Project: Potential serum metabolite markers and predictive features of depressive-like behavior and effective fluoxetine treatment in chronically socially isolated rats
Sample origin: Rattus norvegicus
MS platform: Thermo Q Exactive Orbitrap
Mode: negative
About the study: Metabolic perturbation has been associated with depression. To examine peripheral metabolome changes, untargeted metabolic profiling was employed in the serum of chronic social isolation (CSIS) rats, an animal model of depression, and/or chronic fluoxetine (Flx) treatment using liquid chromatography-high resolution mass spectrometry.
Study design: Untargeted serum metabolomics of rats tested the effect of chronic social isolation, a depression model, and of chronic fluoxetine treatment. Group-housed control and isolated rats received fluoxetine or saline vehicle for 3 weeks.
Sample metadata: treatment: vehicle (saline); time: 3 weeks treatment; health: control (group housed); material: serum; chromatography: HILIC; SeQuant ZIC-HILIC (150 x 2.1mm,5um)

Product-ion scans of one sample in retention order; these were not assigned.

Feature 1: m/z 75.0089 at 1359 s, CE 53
<mz_array>62.444 69.867 72.993 75.009</mz_array>
<intensity_array>8 9 13 100</intensity_array>

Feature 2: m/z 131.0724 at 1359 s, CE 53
<mz_array>53.392 53.537 62.345 68.588 74.419 82.550 85.067 111.570 131.073</mz_array>
<intensity_array>38 40 40 40 41 40 63 38 100</intensity_array>

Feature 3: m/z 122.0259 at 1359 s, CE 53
<mz_array>60.982 61.988 79.884 94.031 122.026</mz_array>
<intensity_array>43 68 60 100 85</intensity_array>

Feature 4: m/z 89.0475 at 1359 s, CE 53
<mz_array>71.014 87.009</mz_array>
<intensity_array>100 79</intensity_array>

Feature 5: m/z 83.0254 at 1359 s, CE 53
<mz_array>52.978 59.463 60.183 64.218 64.565 67.064 83.026</mz_array>
<intensity_array>52 65 61 69 62 58 100</intensity_array>

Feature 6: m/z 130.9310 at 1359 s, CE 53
<mz_array>51.195 51.572 69.034 85.067</mz_array>
<intensity_array>50 51 79 100</intensity_array>

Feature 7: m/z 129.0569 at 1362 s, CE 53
<mz_array>58.253 60.276 84.943</mz_array>
<intensity_array>93 77 100</intensity_array>

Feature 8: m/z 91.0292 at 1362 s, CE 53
<mz_array>50.146 57.591 65.106 71.290 77.730 88.069 88.190 91.029</mz_array>
<intensity_array>28 26 28 33 32 38 36 100</intensity_array>

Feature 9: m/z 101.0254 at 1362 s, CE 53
<mz_array>55.292 65.382 69.214 72.993 73.030 74.110 87.661</mz_array>
<intensity_array>68 91 83 83 100 89 88</intensity_array>

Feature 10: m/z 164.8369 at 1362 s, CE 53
<mz_array>70.095 74.461 78.292 88.389 110.558 112.180 116.762 164.837</mz_array>
<intensity_array>27 23 25 26 25 31 27 100</intensity_array>

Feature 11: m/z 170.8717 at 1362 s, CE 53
<mz_array>51.260 52.760 55.745 67.029 67.654 82.688 91.975 101.482 126.882</mz_array>
<intensity_array>52 61 59 64 58 63 94 71 100</intensity_array>

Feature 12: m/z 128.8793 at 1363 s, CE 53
<mz_array>63.990 84.944 91.975 118.024 128.878</mz_array>
<intensity_array>80 100 88 81 80</intensity_array>

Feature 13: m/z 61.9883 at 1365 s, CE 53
<mz_array>61.988</mz_array>
<intensity_array>100</intensity_array>

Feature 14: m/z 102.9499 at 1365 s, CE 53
<mz_array>57.034 59.014 60.946 73.030 91.976 96.128</mz_array>
<intensity_array>51 100 30 48 31 37</intensity_array>

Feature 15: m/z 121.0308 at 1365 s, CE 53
<mz_array>52.104 59.137 66.663 87.301 121.031</mz_array>
<intensity_array>20 21 18 23 100</intensity_array>

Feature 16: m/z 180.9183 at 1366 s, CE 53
<mz_array>53.543 57.280 59.882 60.114 65.289 68.204 92.921 124.892</mz_array>
<intensity_array>68 74 75 80 98 85 100 85</intensity_array>

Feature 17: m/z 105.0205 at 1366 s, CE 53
<mz_array>51.118 51.283 51.472 60.173 64.746 64.835 91.975</mz_array>
<intensity_array>77 85 89 100 88 90 96</intensity_array>

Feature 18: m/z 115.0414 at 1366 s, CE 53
<mz_array>61.407 61.658 75.166 89.141 90.733 91.974</mz_array>
<intensity_array>56 61 59 64 70 100</intensity_array>

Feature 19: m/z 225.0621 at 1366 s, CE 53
<mz_array>50.520 53.567 60.840 61.277 108.637 113.805 192.473</mz_array>
<intensity_array>77 75 82 81 81 100 96</intensity_array>

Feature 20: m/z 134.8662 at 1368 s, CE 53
<mz_array>53.518 55.765 60.978 66.853 67.512 68.552 74.434 93.640 129.085 134.867</mz_array>
<intensity_array>9 8 9 9 10 8 9 11 9 100</intensity_array>

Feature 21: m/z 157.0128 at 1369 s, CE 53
<mz_array>50.338 51.649 54.408 89.025 100.904 112.412 133.310 140.469</mz_array>
<intensity_array>25 25 32 100 30 34 29 32</intensity_array>

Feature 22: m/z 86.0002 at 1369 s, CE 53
<mz_array>50.628 71.142 71.959 86.000</mz_array>
<intensity_array>57 66 66 100</intensity_array>

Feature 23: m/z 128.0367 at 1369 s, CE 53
<mz_array>54.917 77.998 82.060 89.938 91.976 128.037</mz_array>
<intensity_array>59 69 63 58 100 96</intensity_array>

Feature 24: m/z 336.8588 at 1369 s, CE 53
<mz_array>61.779 65.456 74.172 83.852 114.504 195.587 335.030</mz_array>
<intensity_array>67 64 69 67 81 100 77</intensity_array>

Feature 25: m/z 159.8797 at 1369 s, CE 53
<mz_array>57.976 65.027 72.968 86.999 91.975 141.869</mz_array>
<intensity_array>52 47 44 51 65 100</intensity_array>

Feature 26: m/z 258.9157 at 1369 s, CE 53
<mz_array>55.217 59.151 59.823 91.976 105.727 138.441 162.630 169.987 190.663 193.324 253.862</mz_array>
<intensity_array>52 56 67 100 70 73 73 67 79 69 73</intensity_array>

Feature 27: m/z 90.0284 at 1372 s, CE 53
<mz_array>50.590 60.095 61.257 81.551 90.029</mz_array>
<intensity_array>4 5 5 6 100</intensity_array>

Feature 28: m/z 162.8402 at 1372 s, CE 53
<mz_array>52.198 56.641 56.919 57.870 61.375 162.840</mz_array>
<intensity_array>8 8 7 8 8 100</intensity_array>

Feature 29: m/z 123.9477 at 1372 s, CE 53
<mz_array>68.295 76.713 87.926 123.948</mz_array>
<intensity_array>25 25 98 100</intensity_array>

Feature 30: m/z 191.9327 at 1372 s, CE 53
<mz_array>50.991 61.988 96.899 145.864</mz_array>
<intensity_array>84 100 97 100</intensity_array>

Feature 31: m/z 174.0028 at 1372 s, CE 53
<mz_array>60.881 61.988 66.335 85.528 95.524 122.917 125.969</mz_array>
<intensity_array>15 100 18 15 16 15 17</intensity_array>

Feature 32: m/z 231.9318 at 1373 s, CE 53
<mz_array>55.305 66.130 67.764 74.316 80.049 142.253 145.188 195.656 227.217</mz_array>
<intensity_array>100 82 83 82 87 94 91 96 100</intensity_array>

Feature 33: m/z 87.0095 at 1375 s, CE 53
<mz_array>50.068 66.001 67.959 87.009</mz_array>
<intensity_array>34 34 34 100</intensity_array>

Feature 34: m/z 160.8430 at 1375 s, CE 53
<mz_array>59.014 73.030 81.074 85.030 156.904 160.843</mz_array>
<intensity_array>13 22 13 14 15 100</intensity_array>

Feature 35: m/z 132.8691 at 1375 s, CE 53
<mz_array>58.861 80.353 83.530 83.604 91.973 106.875 122.514 132.869</mz_array>
<intensity_array>10 11 10 10 12 13 12 100</intensity_array>

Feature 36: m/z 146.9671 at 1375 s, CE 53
<mz_array>58.959 61.988 87.926 93.002 94.092 101.878 102.084 102.950 103.921 105.937 123.948</mz_array>
<intensity_array>19 100 56 6 5 5 5 48 8 6 23</intensity_array>

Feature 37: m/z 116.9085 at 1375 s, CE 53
<mz_array>57.949 73.030 99.927 104.107</mz_array>
<intensity_array>67 87 100 80</intensity_array>

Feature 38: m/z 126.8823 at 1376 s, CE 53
<mz_array>50.560 58.267 65.331 82.947 87.162 101.637 102.301 115.339 126.882</mz_array>
<intensity_array>24 29 28 51 28 35 30 27 100</intensity_array>

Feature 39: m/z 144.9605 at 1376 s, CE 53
<mz_array>53.383 58.735 61.759 68.786 78.513 90.132 114.750 144.961</mz_array>
<intensity_array>40 41 39 43 43 42 52 100</intensity_array>

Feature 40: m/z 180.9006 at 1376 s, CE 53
<mz_array>51.576 68.324 78.920 83.632 87.742 124.892 158.397 165.682</mz_array>
<intensity_array>55 55 55 58 70 100 72 66</intensity_array>

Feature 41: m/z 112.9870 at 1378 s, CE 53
<mz_array>65.731 68.996 75.063 91.976</mz_array>
<intensity_array>12 100 12 17</intensity_array>

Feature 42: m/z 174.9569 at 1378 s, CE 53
<mz_array>57.928 85.910 90.972 92.106 118.968 146.962</mz_array>
<intensity_array>12 13 53 15 100 80</intensity_array>

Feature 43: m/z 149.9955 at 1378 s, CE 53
<mz_array>56.921 121.000 123.163 136.872</mz_array>
<intensity_array>70 80 90 100</intensity_array>

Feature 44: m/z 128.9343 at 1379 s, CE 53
<mz_array>50.868 68.851 70.639 77.230 77.718 83.347 84.944 112.326 119.492</mz_array>
<intensity_array>79 83 85 80 87 92 100 95 73</intensity_array>

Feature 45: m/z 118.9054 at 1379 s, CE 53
<mz_array>51.725 67.050 76.114 87.211 103.029 108.838</mz_array>
<intensity_array>80 91 100 92 93 93</intensity_array>

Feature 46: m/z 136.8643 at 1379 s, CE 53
<mz_array>50.974 90.961 93.036 107.080 136.864</mz_array>
<intensity_array>18 20 74 23 100</intensity_array>

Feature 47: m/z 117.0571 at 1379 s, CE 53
<mz_array>59.014 73.029 79.101 91.975 99.927</mz_array>
<intensity_array>50 67 48 61 100</intensity_array>

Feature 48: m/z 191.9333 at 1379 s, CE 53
<mz_array>52.140 57.271 71.442 90.365 91.316 91.977</mz_array>
<intensity_array>47 51 51 60 60 100</intensity_array>

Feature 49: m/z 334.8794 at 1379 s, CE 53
<mz_array>91.974 144.961 245.024 305.073</mz_array>
<intensity_array>100 59 54 56</intensity_array>

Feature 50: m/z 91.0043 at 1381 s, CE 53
<mz_array>51.527 75.631</mz_array>
<intensity_array>100 95</intensity_array>

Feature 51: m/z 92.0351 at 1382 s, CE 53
<mz_array>55.974 60.605 76.362 92.035</mz_array>
<intensity_array>7 7 6 100</intensity_array>

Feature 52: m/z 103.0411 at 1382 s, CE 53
<mz_array>57.034 59.014 73.030 87.926 103.041</mz_array>
<intensity_array>35 99 82 100 99</intensity_array>

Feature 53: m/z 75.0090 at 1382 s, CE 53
<mz_array>75.009</mz_array>
<intensity_array>100</intensity_array>

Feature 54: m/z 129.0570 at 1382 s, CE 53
<mz_array>51.946 66.150 75.629 78.103 80.854 82.199 85.067 106.660</mz_array>
<intensity_array>36 35 37 38 35 38 100 40</intensity_array>

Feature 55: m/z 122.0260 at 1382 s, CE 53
<mz_array>94.031 122.026</mz_array>
<intensity_array>84 100</intensity_array>

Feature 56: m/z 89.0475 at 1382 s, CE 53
<mz_array>71.014 72.993 87.009</mz_array>
<intensity_array>100 20 55</intensity_array>

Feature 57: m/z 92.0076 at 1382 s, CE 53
<mz_array>51.697 54.692 60.412 68.034 69.958</mz_array>
<intensity_array>100 77 87 77 96</intensity_array>

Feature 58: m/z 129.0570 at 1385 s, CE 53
<mz_array>53.346 69.718 70.147 84.944 89.332 96.967</mz_array>
<intensity_array>52 62 57 100 67 57</intensity_array>

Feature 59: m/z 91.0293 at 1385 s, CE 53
<mz_array>67.453 84.782 91.029</mz_array>
<intensity_array>27 30 100</intensity_array>

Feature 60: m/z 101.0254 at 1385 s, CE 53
<mz_array>59.014 64.864 65.707 70.161 71.870 73.030 99.493</mz_array>
<intensity_array>67 68 59 61 72 100 68</intensity_array>

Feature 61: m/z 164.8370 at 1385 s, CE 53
<mz_array>57.441 67.376 68.210 91.975 129.855 164.838</mz_array>
<intensity_array>45 58 61 71 57 100</intensity_array>

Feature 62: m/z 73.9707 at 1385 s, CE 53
<mz_array>58.035 64.499 68.342</mz_array>
<intensity_array>92 88 100</intensity_array>

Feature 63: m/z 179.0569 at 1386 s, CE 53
<mz_array>87.010 106.937 122.895 171.211</mz_array>
<intensity_array>33 36 100 26</intensity_array>

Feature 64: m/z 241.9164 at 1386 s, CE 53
<mz_array>50.251 50.730 57.582 61.062 65.320 66.392 114.736 116.128 119.378 178.921</mz_array>
<intensity_array>82 68 65 68 68 80 79 71 65 100</intensity_array>

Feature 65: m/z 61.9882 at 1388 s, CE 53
<mz_array>61.988</mz_array>
<intensity_array>100</intensity_array>

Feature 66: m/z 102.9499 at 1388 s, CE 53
<mz_array>57.035 59.014 72.950 73.030 87.926</mz_array>
<intensity_array>57 100 45 57 85</intensity_array>

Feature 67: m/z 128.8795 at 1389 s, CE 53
<mz_array>51.557 60.198 65.671 84.944 85.832 128.880</mz_array>
<intensity_array>71 64 66 94 77 100</intensity_array>

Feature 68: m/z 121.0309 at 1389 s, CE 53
<mz_array>54.251 93.279 93.338 93.381 94.415 107.305 121.031</mz_array>
<intensity_array>17 20 18 20 19 20 100</intensity_array>

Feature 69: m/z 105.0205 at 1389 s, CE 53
<mz_array>51.036 59.014 59.776 65.605 71.531 75.126 94.934</mz_array>
<intensity_array>75 92 76 78 79 100 85</intensity_array>

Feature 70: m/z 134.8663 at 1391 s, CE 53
<mz_array>65.041 89.025 129.093 134.867</mz_array>
<intensity_array>8 15 8 100</intensity_array>

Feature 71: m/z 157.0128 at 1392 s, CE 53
<mz_array>65.908 89.025 115.058 117.137 152.887</mz_array>
<intensity_array>17 100 20 22 22</intensity_array>

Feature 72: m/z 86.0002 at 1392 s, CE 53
<mz_array>60.205 60.435 60.814 83.942 86.000</mz_array>
<intensity_array>59 62 69 68 100</intensity_array>

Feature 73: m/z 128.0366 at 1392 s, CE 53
<mz_array>51.922 54.124 61.547 65.874 72.508 85.819 89.336 95.759 109.226 128.037</mz_array>
<intensity_array>54 55 62 65 60 56 70 66 62 100</intensity_array>

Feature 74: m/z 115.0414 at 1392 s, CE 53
<mz_array>58.426 59.572 70.456 72.076 91.973 92.488</mz_array>
<intensity_array>60 58 62 60 100 76</intensity_array>
